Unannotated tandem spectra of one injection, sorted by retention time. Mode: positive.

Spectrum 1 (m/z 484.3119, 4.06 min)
{"mz": [95.067,110.076,111.079,112.091,120.084,156.081,157.084,175.121,206.121,293.214,420.286,438.298,439.301,440.310,464.320,466.292,467.303,482.288],
 "intensity": [8,71,10,12,10,76,9,7,11,13,19,100,30,17,16,19,9,18]}

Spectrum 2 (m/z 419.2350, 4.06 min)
{"mz": [86.103,120.088,135.120,145.069,167.074,168.081,173.063,180.108,181.053,205.091,289.170,347.110,347.207,348.209,349.213,361.222,383.322,417.198],
 "intensity": [1,2,1,2,7,2,2,2,3,1,3,2,100,16,2,3,1,1]}

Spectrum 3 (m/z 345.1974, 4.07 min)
{"mz": [130.071,215.128,267.209,273.171,274.174,275.174],
 "intensity": [1,2,1,100,11,2]}

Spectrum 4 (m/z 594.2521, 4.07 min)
{"mz": [126.026,208.068,227.146,229.160,253.163,317.229,335.240,336.243,352.160,353.250,354.252,378.177,460.253,461.257,462.258,478.264,479.267,480.266],
 "intensity": [17,23,14,5,10,11,83,19,6,20,5,6,62,21,5,100,29,9]}

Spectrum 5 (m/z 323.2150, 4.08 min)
{"mz": [81.075,85.070,93.075,103.081,105.073,119.092,131.074,133.104,138.095,145.105,148.080,149.081,150.087,159.096,166.091,168.095,194.086,195.089],
 "intensity": [12,11,9,22,12,13,100,10,17,8,25,10,10,10,19,8,9,14]}

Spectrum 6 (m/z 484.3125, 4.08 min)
{"mz": [86.102,110.076,156.081,157.085,175.125,180.106,233.167,420.288,421.290,438.299,439.298,440.313,464.319,465.320,466.293,467.293,482.287,482.328],
 "intensity": [15,84,97,13,15,12,14,44,16,100,36,25,60,17,63,18,26,19]}

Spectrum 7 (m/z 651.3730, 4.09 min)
{"mz": [116.075,120.085,229.158,264.126,282.135,311.177,339.173,341.189,359.197,360.204,369.182,377.210,387.194,395.222,405.205,452.257,482.267,500.276],
 "intensity": [31,19,42,66,60,33,29,47,100,20,44,34,54,23,35,19,27,26]}

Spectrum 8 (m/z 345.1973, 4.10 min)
{"mz": [215.129,273.170,274.174,275.176],
 "intensity": [2,100,12,2]}

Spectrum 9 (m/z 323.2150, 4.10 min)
{"mz": [81.076,85.071,103.082,105.075,107.089,109.106,121.105,131.075,133.107,148.079,149.086,150.088,166.089,190.090,196.094,230.122,232.097,301.098],
 "intensity": [7,8,28,10,9,6,11,100,10,11,9,10,9,8,11,8,7,7]}

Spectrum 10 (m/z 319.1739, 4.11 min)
{"mz": [106.070,124.080,132.085,134.065,135.071,136.080,148.080,149.086,150.095,166.090,167.093,176.075,177.081,194.085,195.087,231.152,259.147,273.164],
 "intensity": [8,5,4,22,11,3,100,9,3,69,4,17,3,63,6,4,7,2]}

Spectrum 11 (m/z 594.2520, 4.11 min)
{"mz": [126.027,199.151,208.068,227.146,253.162,317.228,335.239,336.242,337.255,353.249,354.257,460.254,461.256,462.269,463.270,478.263,479.267,480.270],
 "intensity": [26,7,30,21,13,12,73,19,28,20,6,59,17,66,11,100,30,13]}

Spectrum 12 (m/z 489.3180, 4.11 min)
{"mz": [86.102,116.075,117.079,120.085,121.089,175.123,199.185,229.159,230.160,233.168,234.172,235.175,261.163,262.165,368.142,374.248,486.310,487.351],
 "intensity": [30,26,2,49,5,3,4,19,2,100,18,2,48,8,3,2,1,9]}

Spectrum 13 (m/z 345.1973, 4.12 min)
{"mz": [215.130,273.170,274.174,275.175],
 "intensity": [2,100,11,1]}

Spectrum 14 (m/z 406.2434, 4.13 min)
{"mz": [86.102,100.081,101.077,112.117,113.119,120.085,124.116,126.133,127.089,152.112,166.091,169.138,197.131,213.163,214.166,241.157,279.174,305.188],
 "intensity": [29,25,4,38,4,7,6,18,7,4,5,66,7,100,10,4,6,6]}

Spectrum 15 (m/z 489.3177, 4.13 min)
{"mz": [70.072,86.101,116.076,117.078,120.085,121.088,175.125,180.105,229.158,230.160,233.168,234.172,261.164,262.168,317.155,345.150,374.249,487.352],
 "intensity": [3,31,25,3,52,5,2,3,21,3,100,18,42,9,3,3,2,3]}

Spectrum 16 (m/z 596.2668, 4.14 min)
{"mz": [126.027,159.121,199.152,208.067,209.136,213.167,227.147,227.183,241.198,319.245,320.248,337.255,338.258,352.160,462.269,463.273,464.271,480.279],
 "intensity": [13,3,5,11,5,5,12,4,3,13,4,44,12,3,100,31,8,8]}

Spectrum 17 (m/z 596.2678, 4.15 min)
{"mz": [126.026,159.121,199.152,208.068,209.136,213.167,227.146,227.183,241.198,319.245,320.248,337.255,338.258,352.161,462.269,463.272,464.270,480.279],
 "intensity": [15,4,6,13,6,6,13,6,4,16,4,48,13,3,100,30,8,7]}

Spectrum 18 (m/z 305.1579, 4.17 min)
{"mz": [86.100,93.074,107.091,124.082,133.105,138.096,145.106,146.065,180.106,201.140,212.110,229.102,229.136,230.137,243.071,243.119,257.132,258.136],
 "intensity": [6,6,6,8,5,6,5,100,26,7,11,8,36,8,5,8,62,7]}

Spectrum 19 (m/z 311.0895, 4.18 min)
{"mz": [92.055,93.060,108.049,109.052,110.064,125.063,127.054,141.058,154.065,155.073,156.016,156.081,157.084,158.012,173.062,218.026,230.084,245.107],
 "intensity": [20,2,38,2,3,3,4,3,11,8,39,100,7,2,7,8,4,11]}

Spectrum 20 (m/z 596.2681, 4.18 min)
{"mz": [126.026,159.121,199.152,208.067,209.136,213.167,227.146,227.183,241.198,319.245,320.249,337.255,338.259,352.161,462.269,463.272,464.270,480.280],
 "intensity": [14,4,5,11,6,5,11,5,3,14,4,46,12,3,100,30,7,8]}

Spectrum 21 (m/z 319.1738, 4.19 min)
{"mz": [106.070,120.084,124.081,132.085,134.064,135.071,136.080,148.080,149.084,150.092,166.090,167.094,176.075,177.083,194.085,195.089,259.149,273.166],
 "intensity": [4,4,8,4,24,8,5,100,14,3,58,5,15,3,74,5,4,3]}

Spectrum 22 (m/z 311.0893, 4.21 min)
{"mz": [92.055,93.060,108.049,109.052,110.065,125.063,127.055,141.058,154.066,155.073,156.016,156.081,157.019,157.084,173.062,218.026,230.084,245.107],
 "intensity": [24,2,37,2,3,3,4,4,11,7,38,100,2,7,7,8,4,12]}

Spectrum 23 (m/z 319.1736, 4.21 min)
{"mz": [83.090,106.070,108.085,124.081,126.096,134.063,136.081,148.080,149.087,150.095,166.091,168.106,176.074,178.089,194.085,195.090,196.103,275.180],
 "intensity": [6,8,29,12,19,21,51,100,9,49,54,37,21,21,71,8,15,7]}

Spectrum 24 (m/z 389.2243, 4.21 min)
{"mz": [81.074,86.103,95.089,103.060,107.090,121.106,123.123,131.090,133.105,135.085,147.120,161.135,259.153,313.077,317.197,318.199,344.117,371.259],
 "intensity": [1,1,1,1,1,2,1,2,2,1,2,2,3,1,100,18,3,2]}

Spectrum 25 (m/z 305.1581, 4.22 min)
{"mz": [81.075,86.101,93.073,107.053,119.090,120.086,121.096,124.081,128.053,133.070,135.122,146.064,147.072,147.080,159.085,174.057,180.106,241.136],
 "intensity": [4,6,3,15,3,5,3,3,5,8,3,100,6,7,4,6,22,3]}

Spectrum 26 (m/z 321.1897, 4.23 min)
{"mz": [83.091,108.085,109.090,126.096,134.066,134.101,136.080,137.084,148.080,150.096,151.099,166.090,168.106,169.108,178.090,194.084,196.101,233.169],
 "intensity": [19,65,7,30,6,6,88,10,30,100,6,12,64,9,41,9,24,7]}

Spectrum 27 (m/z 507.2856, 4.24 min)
{"mz": [85.034,119.090,123.084,126.026,137.100,144.106,175.152,185.136,203.146,221.157,222.160,251.142,346.171,381.277,382.262,383.264,435.258,436.263],
 "intensity": [13,11,8,43,13,17,15,14,26,45,8,12,8,16,100,31,38,15]}

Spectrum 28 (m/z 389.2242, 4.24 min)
{"mz": [81.076,105.076,107.089,120.087,121.107,133.107,147.120,155.110,161.063,253.088,267.106,285.115,317.196,318.200,319.200,326.107,331.211,344.117],
 "intensity": [1,2,2,2,2,2,2,1,3,3,2,4,100,16,2,1,3,1]}

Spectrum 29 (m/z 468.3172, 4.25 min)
{"mz": [86.101,95.065,110.076,111.079,112.092,125.100,147.120,156.081,157.084,180.106,187.149,188.151,344.177,345.179,420.291,422.302,423.305,466.294],
 "intensity": [4,5,62,3,4,3,3,100,9,6,9,6,6,7,4,13,6,12]}

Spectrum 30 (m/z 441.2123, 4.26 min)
{"mz": [117.039,145.033,146.036,149.064,177.059,178.063,179.064,248.132,265.157,266.161],
 "intensity": [5,38,3,5,100,12,1,3,8,2]}

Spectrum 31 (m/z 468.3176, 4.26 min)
{"mz": [86.102,110.076,120.086,156.081,157.083,180.106,187.148,188.151,205.100,342.162,344.175,345.184,420.281,422.303,423.305,424.319,466.234,466.293],
 "intensity": [5,59,6,100,8,11,13,9,5,11,5,8,5,21,4,4,7,19]}

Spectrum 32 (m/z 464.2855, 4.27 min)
{"mz": [86.101,110.076,120.085,126.026,145.105,156.080,166.089,180.107,187.149,188.152,205.101,215.144,297.172,337.254,342.160,391.231,422.301,462.271],
 "intensity": [13,40,7,9,9,64,10,29,100,11,11,9,7,9,12,9,14,8]}

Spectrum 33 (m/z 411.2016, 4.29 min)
{"mz": [117.038,119.053,131.074,145.033,146.036,147.048,148.052,149.064,177.059,178.062,179.064,218.123,235.147,236.154,248.132,265.157,266.158,409.222],
 "intensity": [6,4,2,38,4,46,4,5,100,12,1,2,8,1,3,6,1,2]}

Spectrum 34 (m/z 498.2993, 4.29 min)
{"mz": [86.102,104.112,125.005,126.027,156.082,184.077,185.082,185.136,199.151,208.068,209.137,227.147,319.244,337.254,338.260,462.268,463.271,478.293],
 "intensity": [3,5,4,9,3,100,5,2,3,5,4,4,5,11,3,12,4,3]}

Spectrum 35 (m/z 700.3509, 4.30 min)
{"mz": [180.106,271.148,301.157,303.174,325.158,378.154,408.162,450.172,451.178,452.178,453.179,573.239,574.247,575.253,576.261,577.264,578.262,698.323],
 "intensity": [7,4,8,6,3,3,9,100,71,17,6,17,15,38,31,10,3,64]}

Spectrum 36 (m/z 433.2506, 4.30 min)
{"mz": [86.103,110.076,124.043,130.069,137.064,147.048,149.101,159.094,170.064,180.105,247.090,303.180,351.188,353.248,361.222,362.227,363.228,369.200],
 "intensity": [1,1,1,2,2,1,1,2,2,2,2,2,3,2,100,21,2,1]}

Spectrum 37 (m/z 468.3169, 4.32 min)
{"mz": [83.067,86.103,93.075,109.106,110.076,111.079,112.093,155.111,156.081,157.084,180.106,277.220,303.173,347.163,422.304,423.305,424.318,466.293],
 "intensity": [2,2,2,3,62,5,2,4,100,9,23,2,3,4,20,6,4,3]}

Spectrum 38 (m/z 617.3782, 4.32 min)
{"mz": [86.102,169.138,196.148,197.132,214.159,215.162,224.143,225.127,242.153,243.156,263.142,264.146,337.226,338.210,355.236,356.240,376.225,502.260],
 "intensity": [8,4,13,22,74,8,14,6,63,8,100,16,10,9,42,8,14,4]}

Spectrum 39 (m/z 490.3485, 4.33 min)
{"mz": [85.034,86.101,109.106,120.085,121.106,139.117,144.106,185.168,213.163,247.208,263.143,265.219,275.205,279.172,293.214,294.217,359.227,377.239],
 "intensity": [61,19,29,24,18,14,31,16,14,32,18,42,65,19,100,24,15,16]}

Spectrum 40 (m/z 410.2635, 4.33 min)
{"mz": [85.034,123.049,124.053,137.063,144.106,145.032,147.047,149.065,163.080,177.059,221.157,231.141,249.151,250.155,267.162,351.182,352.185,393.225],
 "intensity": [71,94,8,5,19,12,14,25,21,26,23,7,100,13,8,22,6,6]}

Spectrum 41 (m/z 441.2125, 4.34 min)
{"mz": [117.038,145.033,146.036,149.064,177.059,178.062,248.131,265.158,266.161],
 "intensity": [4,32,3,4,100,11,2,8,1]}

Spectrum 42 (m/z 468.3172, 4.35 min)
{"mz": [110.076,120.085,121.106,133.104,149.136,156.081,157.083,168.070,180.106,277.218,303.176,345.145,347.165,420.289,422.305,423.304,424.319,466.291],
 "intensity": [53,3,2,2,3,100,7,3,40,3,5,5,7,3,13,5,2,6]}

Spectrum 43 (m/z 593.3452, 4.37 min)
{"mz": [271.147,285.163,343.168,344.175,345.178,346.181,466.235,467.242,468.251,469.257,470.262,591.319],
 "intensity": [1,1,100,92,20,2,5,5,24,19,6,11]}

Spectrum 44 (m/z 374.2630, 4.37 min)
{"mz": [81.075,85.034,95.091,107.091,135.122,144.106,149.137,150.141,159.121,167.147,195.141,213.153,231.163,232.166,269.178,297.173,315.182,372.348],
 "intensity": [5,100,5,7,6,23,44,5,7,35,6,14,56,7,38,14,17,6]}

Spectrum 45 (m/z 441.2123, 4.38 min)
{"mz": [89.044,117.037,121.106,138.094,145.032,146.035,149.064,177.059,178.062,179.066,241.198,248.131,251.182,265.157,269.194,297.189,315.201],
 "intensity": [1,5,1,1,36,3,3,100,12,2,1,3,2,8,4,1,1]}

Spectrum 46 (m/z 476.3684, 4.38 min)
{"mz": [85.034,95.090,109.106,121.106,123.121,135.121,144.106,149.136,180.106,181.112,241.148,261.224,279.236,351.187,369.197,405.249,406.252,474.343],
 "intensity": [23,9,6,6,4,6,11,4,10,4,4,6,19,8,6,100,14,7]}

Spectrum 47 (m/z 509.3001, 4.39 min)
{"mz": [85.034,126.026,144.106,177.168,195.178,241.183,259.193,297.212,325.204,330.177,343.168,344.176,348.187,351.187,383.293,384.277,385.141,385.278],
 "intensity": [22,35,15,10,8,8,27,16,9,19,8,8,10,7,14,100,12,26]}

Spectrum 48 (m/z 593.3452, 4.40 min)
{"mz": [271.147,285.163,343.168,344.175,345.178,346.181,466.235,467.242,468.251,469.257,470.262,591.319],
 "intensity": [1,1,100,88,20,2,6,6,22,18,5,18]}

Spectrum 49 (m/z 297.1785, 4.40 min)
{"mz": [83.092,96.085,109.107,110.067,124.080,125.088,126.097,136.081,164.076,180.107,211.127,212.134,225.140,270.137,271.144,283.147,285.163,286.166],
 "intensity": [19,16,15,28,51,29,33,38,34,12,40,21,20,19,18,24,100,28]}

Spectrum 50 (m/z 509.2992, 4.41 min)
{"mz": [84.087,85.035,86.102,126.027,144.106,180.104,200.094,251.142,255.172,259.194,267.173,295.169,313.180,343.173,344.174,384.278,385.142,507.315],
 "intensity": [22,23,18,56,19,27,19,63,24,32,25,27,23,22,22,100,28,66]}

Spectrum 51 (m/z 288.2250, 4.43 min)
{"mz": [85.034,93.075,105.077,110.076,119.089,129.077,131.088,132.085,133.107,144.106,145.106,159.121,173.140,174.131,184.076,228.143,229.148,270.155],
 "intensity": [100,5,5,11,4,4,6,4,4,13,4,7,7,8,6,5,13,10]}

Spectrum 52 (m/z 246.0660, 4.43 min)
{"mz": [145.071,159.030,160.081,166.070,167.075,173.088,176.056,182.065,184.080,194.062,198.059,201.039,204.053,212.074,213.080,228.051,229.056,230.049],
 "intensity": [4,3,4,4,6,5,5,12,5,5,3,3,9,19,7,100,9,4]}

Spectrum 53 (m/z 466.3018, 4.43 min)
{"mz": [105.074,109.105,110.077,119.091,120.086,131.088,147.119,156.081,161.135,305.190,344.182,385.038,402.279,420.289,421.290,422.299,423.306,464.307],
 "intensity": [12,11,90,11,10,13,10,99,10,15,14,13,10,100,32,31,11,12]}

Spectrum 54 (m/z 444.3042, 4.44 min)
{"mz": [85.033,99.086,109.106,110.076,138.096,144.107,145.033,150.062,151.079,155.109,177.058,178.062,223.174,241.112,253.109,375.202,426.287,444.300],
 "intensity": [10,10,9,8,13,11,39,9,9,14,100,18,21,10,20,11,10,78]}

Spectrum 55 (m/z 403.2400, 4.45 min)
{"mz": [246.116,273.169,331.212,332.215,333.218],
 "intensity": [1,1,100,18,2]}

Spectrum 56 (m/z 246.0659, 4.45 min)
{"mz": [115.059,129.075,144.085,156.085,166.070,176.058,182.065,184.080,194.064,198.061,201.042,204.054,212.074,213.082,216.054,228.051,229.053,246.063],
 "intensity": [5,4,4,4,5,4,12,9,5,4,4,10,18,8,4,100,9,11]}

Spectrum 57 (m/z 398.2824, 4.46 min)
{"mz": [81.076,85.034,93.076,103.080,119.090,123.123,131.075,135.121,144.107,147.084,171.118,175.078,263.086,331.211,344.262,361.289,381.315,396.245],
 "intensity": [14,8,8,16,9,12,100,9,12,8,8,10,9,50,10,15,11,9]}

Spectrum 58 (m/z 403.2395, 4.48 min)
{"mz": [273.171,331.212,332.216,333.218],
 "intensity": [2,100,17,2]}

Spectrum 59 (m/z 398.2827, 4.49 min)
{"mz": [85.033,85.072,103.081,117.073,121.070,123.085,131.075,132.078,133.106,135.084,159.119,175.080,183.121,201.133,331.213,364.289,395.241,396.248],
 "intensity": [10,6,17,5,6,7,100,7,7,16,6,6,5,7,57,5,5,7]}

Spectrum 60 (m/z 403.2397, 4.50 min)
{"mz": [273.171,331.084,331.212,332.215,333.217],
 "intensity": [2,1,100,16,2]}

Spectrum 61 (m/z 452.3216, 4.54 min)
{"mz": [83.066,95.065,110.076,111.079,112.092,121.105,137.066,138.069,145.106,147.119,156.081,157.085,177.058,404.291,406.310,407.309,408.325,450.298],
 "intensity": [5,12,100,6,10,4,12,4,5,4,93,8,6,9,60,22,16,28]}

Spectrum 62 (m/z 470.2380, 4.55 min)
{"mz": [156.083,164.077,165.071,166.091,192.072,228.053,233.130,259.112,261.126,262.129,277.159,327.142,345.147,346.151,347.155,351.193,467.299,468.308],
 "intensity": [3,3,3,2,2,3,3,3,27,4,3,3,100,22,4,2,3,7]}

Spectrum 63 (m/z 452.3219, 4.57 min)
{"mz": [95.064,110.076,112.093,137.065,145.033,156.081,157.083,159.123,177.060,253.202,287.206,294.183,404.290,406.308,407.309,408.324,449.259,450.296],
 "intensity": [9,83,9,10,8,100,8,8,17,11,14,9,13,59,18,9,10,38]}

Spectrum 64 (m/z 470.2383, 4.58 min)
{"mz": [95.089,110.076,147.119,156.082,180.106,259.111,261.125,303.053,304.057,317.153,327.138,345.147,346.151,347.153,351.188,422.301,467.296,468.308],
 "intensity": [2,3,2,4,2,2,3,12,3,2,2,100,23,3,2,2,2,7]}

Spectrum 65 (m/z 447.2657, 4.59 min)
{"mz": [95.091,110.076,124.080,134.032,136.067,140.111,147.120,156.080,173.137,253.195,271.210,279.237,287.166,293.214,351.188,369.194,375.238,376.241],
 "intensity": [2,3,4,4,6,3,2,4,2,2,2,2,2,2,3,2,100,24]}

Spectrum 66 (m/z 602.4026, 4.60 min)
{"mz": [86.102,116.075,120.085,180.106,199.183,200.095,227.106,227.179,228.091,263.142,264.146,279.137,295.169,313.178,314.183,341.174,376.225,488.243],
 "intensity": [14,10,7,8,25,20,16,26,8,100,15,6,9,78,13,24,8,6]}

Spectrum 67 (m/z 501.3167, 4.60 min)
{"mz": [86.102,98.102,110.077,116.075,121.107,132.085,134.101,156.079,217.174,218.177,229.158,245.168,246.171,273.163,274.166,345.148,498.316,499.323],
 "intensity": [8,30,2,15,2,11,15,2,50,10,12,100,18,51,12,4,4,3]}

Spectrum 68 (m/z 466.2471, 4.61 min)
{"mz": [86.102,112.081,124.117,126.132,139.091,144.053,160.084,169.138,172.119,181.138,182.143,209.132,225.164,226.167,229.140,253.159,273.166,279.173],
 "intensity": [18,15,16,6,6,6,12,20,10,47,6,10,100,17,6,15,18,20]}

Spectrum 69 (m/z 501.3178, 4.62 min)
{"mz": [86.102,98.102,110.075,116.075,120.088,132.085,134.102,156.081,217.173,218.174,229.158,245.168,246.171,273.163,274.167,317.069,498.319,499.322],
 "intensity": [10,29,6,16,4,18,15,4,58,10,12,100,17,48,11,8,9,5]}

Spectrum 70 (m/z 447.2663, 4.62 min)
{"mz": [81.076,88.027,95.091,107.091,110.076,121.107,124.081,134.031,136.066,156.080,165.095,233.134,279.234,291.197,375.238,376.240,389.253,445.260],
 "intensity": [5,7,5,7,5,5,5,11,9,5,11,5,8,12,100,16,10,5]}

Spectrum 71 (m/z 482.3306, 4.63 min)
{"mz": [110.076,123.049,125.101,126.027,133.105,156.081,157.085,159.121,161.136,201.168,208.068,215.184,339.268,358.155,359.163,464.285,465.288,480.301],
 "intensity": [69,10,7,16,8,100,12,6,6,9,6,9,13,7,18,17,7,24]}

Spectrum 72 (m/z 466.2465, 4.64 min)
{"mz": [84.087,86.102,112.080,124.043,124.116,126.025,160.084,161.137,169.137,181.138,201.166,209.135,225.163,226.167,253.157,273.166,279.174,464.286],
 "intensity": [11,25,18,15,17,16,19,14,22,50,12,16,100,17,24,20,18,14]}

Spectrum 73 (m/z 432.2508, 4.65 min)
{"mz": [107.090,145.106,146.032,160.046,165.095,228.052,229.058,240.109,258.120,276.129,286.114,291.201,293.214,304.125,308.155,368.227,396.222,414.231],
 "intensity": [11,10,16,12,17,100,85,31,15,10,12,19,15,17,19,13,11,25]}

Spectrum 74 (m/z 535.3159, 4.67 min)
{"mz": [85.034,121.106,126.026,133.106,135.122,137.100,144.106,147.121,162.116,213.167,231.178,249.188,250.192,351.221,374.203,409.309,410.293,411.296],
 "intensity": [13,10,38,6,6,8,14,7,8,11,6,35,7,6,7,16,100,28]}

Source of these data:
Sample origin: Mus musculus
Instrument: impact
Treatment: Trypanosoma cruzi infection (CL+Luc)
Health: Chagas disease (infected)
Time: day 28 post-infection
Method: LC-MS C18 positive ESI, maXis Impact
Infection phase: post
Latitude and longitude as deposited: 32.84 N, 117.26 W
Extract: 50% methanol
Material: feces
Repository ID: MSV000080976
